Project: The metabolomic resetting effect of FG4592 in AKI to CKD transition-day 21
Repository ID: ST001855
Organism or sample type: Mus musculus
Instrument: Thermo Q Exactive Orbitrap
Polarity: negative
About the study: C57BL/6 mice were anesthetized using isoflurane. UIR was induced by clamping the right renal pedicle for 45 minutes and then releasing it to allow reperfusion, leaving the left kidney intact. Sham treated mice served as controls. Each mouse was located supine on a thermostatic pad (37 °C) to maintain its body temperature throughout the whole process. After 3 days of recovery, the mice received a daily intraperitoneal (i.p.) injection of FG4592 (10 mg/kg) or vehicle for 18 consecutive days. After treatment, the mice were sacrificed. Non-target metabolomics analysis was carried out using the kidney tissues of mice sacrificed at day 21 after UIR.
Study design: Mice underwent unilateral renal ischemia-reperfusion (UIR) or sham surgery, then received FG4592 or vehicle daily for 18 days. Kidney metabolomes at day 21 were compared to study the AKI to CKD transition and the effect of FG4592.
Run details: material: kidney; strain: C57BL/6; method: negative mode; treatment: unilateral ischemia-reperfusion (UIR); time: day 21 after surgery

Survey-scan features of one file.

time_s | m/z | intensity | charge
686 | 257.176 | 3.1e4 | -
686 | 198.077 | 2.7e4 | -
686 | 213.088 | 2.6e4 | -
687 | 447.136 | 9.9e4 | 1
687 | 436.202 | 3.6e4 | -
687 | 208.054 | 2.7e4 | -
688 | 404.105 | 3.6e4 | -
688 | 486.207 | 3.3e4 | -
688 | 424.238 | 3.1e4 | -
688 | 241.119 | 2.7e4 | -
689 | 598.248 | 1.9e5 | 2
689 | 145.086 | 3.8e4 | -
690 | 135.893 | 5.3e5 | -
690 | 135.970 | 4.2e5 | -
690 | 282.099 | 1.3e5 | 1
690 | 384.176 | 3.8e4 | -
690 | 152.001 | 3.3e4 | -
690 | 389.211 | 2.8e4 | -
691 | 118.050 | 3.6e5 | -
691 | 353.234 | 2.4e5 | -
691 | 416.230 | 7.5e4 | -
691 | 125.899 | 6.7e4 | -
691 | 238.072 | 4.2e4 | -
691 | 475.036 | 3.7e4 | -
691 | 705.299 | 3.6e4 | -
691 | 125.042 | 3.3e4 | -
691 | 377.234 | 2.7e4 | -
691 | 352.980 | 8.6e4 | -
691 | 239.067 | 4.4e4 | -
691 | 341.074 | 3.4e4 | -
691 | 152.070 | 3.3e4 | -
691 | 137.966 | 2.9e4 | -
692 | 136.998 | 4.2e5 | -
692 | 185.010 | 4.9e4 | -
692 | 242.078 | 3.1e4 | -
693 | 165.055 | 1.6e5 | -
693 | 354.237 | 6.3e4 | -
693 | 166.015 | 3.5e4 | -
693 | 150.041 | 2.9e4 | -
693 | 146.960 | 2.8e4 | -
693 | 385.224 | 5.4e5 | 1
693 | 344.154 | 1.4e5 | 1
693 | 448.220 | 5.8e4 | -
693 | 125.899 | 4.9e4 | -
694 | 136.998 | 4.4e5 | -
694 | 299.099 | 3.9e4 | -
694 | 177.030 | 2.9e4 | -
694 | 251.165 | 4.7e4 | -
694 | 189.076 | 2.8e4 | -
695 | 176.046 | 2.6e4 | -
695 | 118.050 | 3.6e5 | -
695 | 130.050 | 2.8e5 | -
695 | 229.181 | 3.5e4 | -
696 | 235.101 | 5.3e5 | 1
696 | 125.899 | 5.9e4 | -
696 | 343.995 | 3.0e4 | -
696 | 161.081 | 3.0e4 | -
697 | 218.950 | 3.0e4 | -
697 | 195.077 | 3.3e4 | -
697 | 154.013 | 2.7e4 | -
697 | 130.038 | 2.6e4 | -
697 | 135.970 | 4.3e5 | -
697 | 124.039 | 3.6e5 | -
697 | 131.034 | 2.7e5 | -
698 | 329.234 | 1.1e5 | 1
698 | 333.208 | 8.8e4 | -
698 | 156.029 | 3.6e4 | -
699 | 136.998 | 5.0e5 | -
699 | 556.311 | 8.1e4 | -
699 | 539.321 | 4.0e4 | -
699 | 330.175 | 3.4e4 | -
699 | 529.292 | 3.2e4 | -
699 | 269.088 | 3.1e4 | -
699 | 249.150 | 2.8e4 | -
699 | 393.016 | 2.7e4 | -
699 | 114.055 | 3.9e5 | -
699 | 141.029 | 9.8e4 | -
699 | 517.083 | 2.8e4 | -
699 | 155.034 | 2.7e4 | -
700 | 135.970 | 4.3e5 | -
700 | 118.050 | 3.8e5 | -
700 | 203.111 | 4.0e4 | -
700 | 407.248 | 2.6e4 | -
700 | 277.145 | 3.6e5 | 1
700 | 259.101 | 2.4e5 | 1
701 | 122.023 | 4.4e5 | -
701 | 195.905 | 3.9e5 | -
701 | 172.039 | 3.5e4 | -
701 | 351.218 | 3.3e4 | -
701 | 137.966 | 3.2e4 | -
701 | 115.919 | 5.8e5 | 1
701 | 643.264 | 8.8e4 | 2
701 | 125.899 | 6.0e4 | -
701 | 186.076 | 3.7e4 | -
702 | 149.999 | 4.8e4 | -
702 | 188.035 | 3.1e4 | -
702 | 229.144 | 2.7e4 | -
702 | 127.002 | 2.6e4 | -
702 | 475.036 | 2.6e4 | -
702 | 137.023 | 3.2e5 | -
702 | 192.911 | 1.3e5 | -
702 | 275.151 | 8.1e4 | -
702 | 337.090 | 4.4e4 | -
702 | 94.028 | 2.9e4 | -
702 | 113.988 | 2.8e4 | -
703 | 87.007 | 3.8e5 | -
703 | 235.101 | 5.4e4 | -
703 | 390.815 | 4.2e4 | -
703 | 424.238 | 2.6e4 | -
703 | 415.837 | 1.4e5 | -
703 | 417.834 | 9.9e4 | -
703 | 413.840 | 7.7e4 | -
703 | 227.165 | 4.3e4 | -
703 | 419.831 | 4.1e4 | -
703 | 388.818 | 4.0e4 | -
703 | 192.038 | 3.5e4 | -
703 | 115.013 | 3.4e4 | -
703 | 472.774 | 2.8e4 | -
703 | 140.009 | 2.6e4 | -
704 | 470.778 | 4.1e4 | -
704 | 608.319 | 3.1e4 | -
704 | 185.962 | 3.0e4 | -
704 | 368.093 | 2.8e4 | -
704 | 116.933 | 2.6e4 | -
705 | 124.039 | 3.4e5 | -
705 | 196.903 | 9.9e4 | -
705 | 187.051 | 3.6e4 | -
705 | 177.030 | 2.6e4 | -
705 | 287.166 | 5.6e4 | -
705 | 134.889 | 4.1e4 | -
706 | 449.151 | 1.1e5 | -
706 | 443.136 | 2.9e4 | -
706 | 426.146 | 1.2e5 | -
707 | 136.998 | 5.3e5 | -
707 | 418.178 | 5.6e4 | -
707 | 163.014 | 3.0e4 | -
707 | 185.118 | 2.8e4 | -
707 | 279.918 | 2.7e4 | -
707 | 152.034 | 3.7e5 | 1
707 | 283.068 | 5.8e4 | -
707 | 134.888 | 4.5e4 | -
707 | 213.088 | 2.9e4 | -
707 | 123.055 | 2.9e4 | -
707 | 250.018 | 2.9e4 | -
707 | 169.086 | 2.8e4 | -
707 | 188.092 | 2.6e4 | -
708 | 122.023 | 4.2e5 | -
708 | 124.039 | 3.5e5 | -
708 | 293.176 | 2.4e5 | 1
708 | 251.165 | 1.4e5 | -
708 | 125.899 | 6.7e4 | -
708 | 196.910 | 4.4e4 | -
708 | 232.925 | 3.4e4 | -
709 | 88.002 | 5.0e4 | -
709 | 154.025 | 2.9e4 | -
710 | 360.110 | 2.6e5 | -
710 | 297.113 | 1.8e5 | 1
710 | 333.091 | 1.2e5 | -
710 | 136.039 | 1.0e5 | -
710 | 316.890 | 9.1e4 | -
710 | 335.088 | 5.2e4 | -
710 | 515.122 | 4.7e4 | -
710 | 141.066 | 3.3e4 | -
710 | 194.066 | 3.2e4 | -
710 | 228.990 | 2.9e4 | -
710 | 154.013 | 2.9e4 | -
710 | 135.970 | 4.7e5 | -
710 | 122.023 | 4.3e5 | -
710 | 142.923 | 3.0e5 | -
710 | 116.034 | 2.8e5 | -
710 | 137.891 | 2.7e5 | 1
710 | 177.902 | 9.9e4 | -
710 | 389.198 | 4.3e4 | -
710 | 176.034 | 3.7e4 | -
711 | 146.965 | 5.0e5 | -
711 | 118.050 | 4.0e5 | -
711 | 129.054 | 2.2e5 | -
711 | 161.035 | 7.2e4 | -
711 | 183.076 | 3.6e4 | -
711 | 184.915 | 3.4e4 | -
711 | 159.055 | 3.0e4 | -
711 | 148.043 | 4.9e5 | -
711 | 253.181 | 6.5e4 | -
711 | 173.045 | 5.3e4 | -
711 | 444.974 | 4.9e4 | -
711 | 208.097 | 3.2e4 | -
711 | 179.045 | 3.2e4 | -
711 | 178.843 | 2.9e4 | -
712 | 267.128 | 1.1e5 | -
712 | 118.050 | 4.0e5 | -
712 | 125.899 | 6.7e4 | -
712 | 248.961 | 3.3e4 | -
712 | 169.015 | 3.0e4 | -
712 | 185.010 | 2.8e4 | -
712 | 419.211 | 2.6e4 | -
713 | 122.023 | 4.2e5 | -
713 | 124.039 | 3.4e5 | -
713 | 255.197 | 4.2e4 | -
713 | 85.028 | 3.7e4 | -
713 | 176.046 | 2.7e4 | -
